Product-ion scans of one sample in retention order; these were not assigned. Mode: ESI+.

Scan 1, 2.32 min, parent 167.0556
{"mz_array": [124.089, 145.102, 149.043, 151.024, 167.056],
 "intensity_array": [18, 12, 59, 25, 100]}

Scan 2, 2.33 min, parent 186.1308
{"mz_array": [75.026, 93.036, 103.052, 107.051, 109.100, 119.090, 127.093, 135.085, 145.105, 150.045, 153.055, 163.115, 164.112, 165.112, 167.111, 181.124, 182.132, 186.131],
 "intensity_array": [3, 9, 5, 7, 3, 3, 14, 3, 13, 3, 5, 81, 10, 5, 4, 26, 4, 100]}

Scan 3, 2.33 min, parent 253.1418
{"mz_array": [101.062, 139.035, 162.101, 209.113, 253.141],
 "intensity_array": [10, 4, 8, 7, 100]}

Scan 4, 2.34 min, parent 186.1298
{"mz_array": [79.021, 93.035, 95.088, 107.049, 121.067, 127.094, 135.081, 143.955, 145.105, 163.115, 163.180, 164.114, 167.102, 175.079, 181.124, 182.128, 186.131],
 "intensity_array": [4, 2, 2, 3, 3, 13, 3, 2, 30, 100, 1, 6, 8, 2, 44, 9, 66]}

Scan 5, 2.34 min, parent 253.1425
{"mz_array": [99.050, 101.061, 109.102, 123.118, 189.096, 189.122, 196.036, 197.049, 201.092, 207.099, 208.099, 209.082, 235.156, 251.126, 253.145],
 "intensity_array": [10, 17, 10, 8, 8, 7, 5, 6, 5, 7, 5, 12, 6, 7, 100]}

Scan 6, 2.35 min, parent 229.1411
{"mz_array": [109.099, 119.043, 163.938, 167.099, 169.090, 174.135, 187.092, 189.124, 194.131, 211.137, 212.167, 229.144],
 "intensity_array": [3, 9, 25, 9, 15, 17, 11, 19, 23, 7, 10, 100]}

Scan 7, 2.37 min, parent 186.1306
{"mz_array": [97.097, 99.061, 111.118, 115.075, 117.978, 121.100, 127.073, 127.097, 139.072, 139.114, 143.094, 145.104, 146.102, 162.099, 163.114, 164.117, 181.126, 186.131],
 "intensity_array": [4, 2, 2, 2, 2, 2, 3, 5, 2, 2, 3, 7, 3, 2, 100, 11, 18, 79]}

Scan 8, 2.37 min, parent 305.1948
{"mz_array": [125.103, 137.062, 139.076, 152.999, 162.096, 171.016, 171.121, 191.055, 193.160, 199.148, 207.143, 211.068, 224.116, 237.101, 243.172, 287.029, 287.158, 305.198],
 "intensity_array": [21, 18, 21, 19, 25, 32, 19, 15, 17, 15, 29, 22, 17, 26, 31, 15, 16, 100]}

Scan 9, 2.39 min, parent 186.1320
{"mz_array": [89.045, 93.037, 99.060, 118.941, 121.063, 127.093, 139.127, 145.105, 146.105, 161.105, 163.114, 164.092, 164.116, 169.123, 181.124, 182.122, 186.131],
 "intensity_array": [3, 2, 4, 4, 4, 5, 6, 19, 4, 5, 100, 1, 10, 3, 18, 2, 75]}

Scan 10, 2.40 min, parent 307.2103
{"mz_array": [85.065, 99.045, 109.098, 157.064, 163.113, 171.014, 175.132, 193.119, 200.103, 214.092, 219.173, 223.113, 224.121, 262.064, 280.192, 289.140, 289.182, 307.213],
 "intensity_array": [11, 19, 12, 22, 11, 25, 13, 14, 12, 24, 15, 23, 16, 13, 11, 18, 14, 100]}

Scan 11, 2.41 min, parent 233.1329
{"mz_array": [91.052, 106.075, 176.104, 191.088, 204.102, 205.103, 213.040, 215.129, 217.094, 217.140, 218.113, 233.131],
 "intensity_array": [13, 14, 5, 8, 7, 11, 9, 11, 5, 11, 9, 100]}

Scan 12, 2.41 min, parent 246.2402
{"mz_array": [150.100, 159.096, 165.129, 169.085, 169.130, 171.114, 211.130, 225.041, 227.124, 228.225, 229.132, 246.243],
 "intensity_array": [10, 13, 4, 11, 6, 13, 9, 9, 7, 10, 14, 100]}

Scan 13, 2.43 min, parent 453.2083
{"mz_array": [95.044, 163.073, 209.085, 227.127, 230.128, 251.132, 265.068, 267.071, 267.120, 277.142, 295.168, 299.164, 393.223, 422.206, 437.223, 451.229, 451.267, 453.211],
 "intensity_array": [7, 8, 7, 10, 7, 9, 7, 8, 9, 9, 11, 7, 10, 10, 8, 9, 41, 100]}

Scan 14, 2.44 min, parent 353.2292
{"mz_array": [176.141, 187.149, 225.122, 231.107, 233.148, 235.129, 245.104, 257.112, 259.207, 282.067, 307.147, 333.208, 334.222, 335.220, 351.126, 351.166, 351.215, 353.229],
 "intensity_array": [7, 9, 7, 10, 7, 7, 10, 6, 7, 7, 9, 12, 8, 7, 9, 17, 50, 100]}

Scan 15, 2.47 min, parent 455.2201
{"mz_array": [93.065, 153.096, 165.094, 166.170, 179.072, 241.071, 254.116, 256.117, 259.102, 297.177, 310.161, 315.115, 353.306, 417.243, 437.221, 453.245, 453.280, 455.222],
 "intensity_array": [12, 11, 16, 14, 13, 12, 12, 12, 16, 11, 11, 12, 18, 13, 13, 15, 19, 100]}

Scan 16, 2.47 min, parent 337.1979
{"mz_array": [107.083, 151.112, 165.052, 177.127, 222.108, 236.947, 238.208, 261.134, 271.063, 274.114, 276.042, 279.160, 299.100, 317.265, 318.217, 319.280, 320.192, 337.198],
 "intensity_array": [6, 9, 7, 6, 6, 6, 6, 7, 6, 6, 7, 6, 6, 8, 6, 8, 9, 100]}

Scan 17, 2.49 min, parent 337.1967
{"mz_array": [137.053, 163.026, 203.108, 209.105, 217.983, 233.134, 247.050, 252.004, 283.044, 291.203, 293.219, 299.209, 300.061, 317.076, 318.165, 321.164, 335.211, 337.197],
 "intensity_array": [6, 6, 6, 6, 6, 8, 7, 7, 5, 5, 8, 6, 11, 7, 5, 7, 11, 100]}

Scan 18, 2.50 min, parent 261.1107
{"mz_array": [115.074, 156.149, 217.127, 245.098, 261.112],
 "intensity_array": [7, 7, 10, 8, 100]}

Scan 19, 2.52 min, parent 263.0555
{"mz_array": [137.133, 165.091, 167.107, 175.000, 189.087, 206.116, 207.036, 219.099, 219.126, 223.064, 224.063, 225.045, 228.104, 234.183, 247.014, 257.869, 261.144, 263.059],
 "intensity_array": [6, 2, 3, 3, 4, 4, 5, 3, 2, 19, 6, 37, 1, 4, 4, 3, 4, 100]}

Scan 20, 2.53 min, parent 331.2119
{"mz_array": [97.098, 111.080, 113.091, 119.091, 125.095, 126.100, 151.111, 167.144, 171.102, 189.115, 190.105, 199.156, 209.145, 211.141, 293.212, 313.199, 314.205, 315.214],
 "intensity_array": [19, 26, 21, 25, 23, 22, 27, 18, 35, 100, 25, 17, 19, 23, 32, 58, 36, 38]}

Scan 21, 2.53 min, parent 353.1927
{"mz_array": [107.086, 167.106, 173.117, 175.147, 181.123, 182.081, 193.121, 205.121, 241.960, 249.148, 251.047, 256.121, 313.297, 319.189, 335.232, 337.171, 351.216, 353.195],
 "intensity_array": [40, 26, 31, 20, 31, 20, 46, 19, 22, 19, 19, 27, 25, 27, 18, 25, 92, 100]}

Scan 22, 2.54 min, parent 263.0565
{"mz_array": [121.098, 163.108, 191.142, 199.132, 201.070, 209.126, 218.121, 221.038, 223.057, 224.183, 225.046, 227.022, 227.123, 235.166, 246.147, 259.112, 261.141, 263.057],
 "intensity_array": [14, 6, 21, 23, 7, 21, 21, 15, 18, 4, 14, 20, 9, 15, 15, 16, 19, 100]}

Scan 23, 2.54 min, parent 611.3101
{"mz_array": [167.109, 207.136, 228.150, 235.129, 285.145, 309.214, 325.179, 356.286, 423.199, 494.120, 517.318, 557.090, 593.358, 608.317, 609.323, 609.364, 609.423, 611.308],
 "intensity_array": [9, 7, 8, 7, 10, 10, 8, 9, 8, 7, 7, 9, 7, 11, 19, 7, 8, 100]}

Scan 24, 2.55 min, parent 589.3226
{"mz_array": [111.085, 127.082, 137.054, 222.081, 227.067, 227.128, 231.118, 295.194, 300.194, 335.183, 336.218, 387.259, 401.218, 402.214, 538.931, 553.302, 571.310, 587.321],
 "intensity_array": [24, 22, 27, 25, 22, 47, 23, 27, 27, 34, 26, 32, 100, 34, 35, 43, 29, 23]}

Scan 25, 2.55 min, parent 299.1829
{"mz_array": [91.053, 113.095, 133.065, 163.117, 173.116, 175.097, 183.102, 188.132, 206.191, 221.158, 225.111, 245.037, 260.139, 280.207, 280.244, 285.018, 297.172, 299.183],
 "intensity_array": [16, 14, 11, 13, 7, 8, 10, 15, 8, 12, 17, 10, 17, 11, 8, 9, 27, 100]}

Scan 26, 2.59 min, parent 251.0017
{"mz_array": [98.984, 116.993, 174.988, 183.031, 224.086, 233.161, 249.183],
 "intensity_array": [100, 28, 47, 24, 33, 35, 32]}

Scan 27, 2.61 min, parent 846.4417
{"mz_array": [119.085, 120.087, 135.081, 147.066, 169.124, 215.105, 281.139, 282.139, 283.141, 359.220, 415.212, 416.214, 417.216, 431.240, 432.238, 433.243, 435.240, 437.195],
 "intensity_array": [27, 2, 6, 3, 2, 2, 13, 2, 2, 2, 100, 25, 2, 2, 40, 11, 2, 16]}

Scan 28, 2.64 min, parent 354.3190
{"mz_array": [95.016, 127.089, 135.115, 147.085, 164.114, 165.132, 167.174, 187.145, 209.122, 295.279, 313.298, 319.226, 331.299, 332.305, 337.196, 349.317, 352.219, 354.320],
 "intensity_array": [12, 12, 10, 18, 10, 15, 12, 11, 10, 20, 11, 19, 100, 30, 11, 19, 20, 75]}

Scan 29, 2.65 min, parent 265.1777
{"mz_array": [161.127, 187.154, 203.188, 209.113, 211.214, 219.144, 246.227, 247.174, 265.180],
 "intensity_array": [6, 6, 9, 11, 2, 14, 6, 9, 100]}

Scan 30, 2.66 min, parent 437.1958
{"mz_array": [161.090, 179.092, 183.110, 205.119, 223.091, 241.085, 247.207, 287.121, 303.134, 323.174, 358.252, 375.246, 394.257, 399.283, 417.109, 421.291, 435.274, 437.195],
 "intensity_array": [10, 5, 5, 6, 7, 5, 6, 6, 6, 8, 6, 13, 6, 8, 9, 5, 17, 100]}

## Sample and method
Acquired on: maXis
Run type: blank
Project: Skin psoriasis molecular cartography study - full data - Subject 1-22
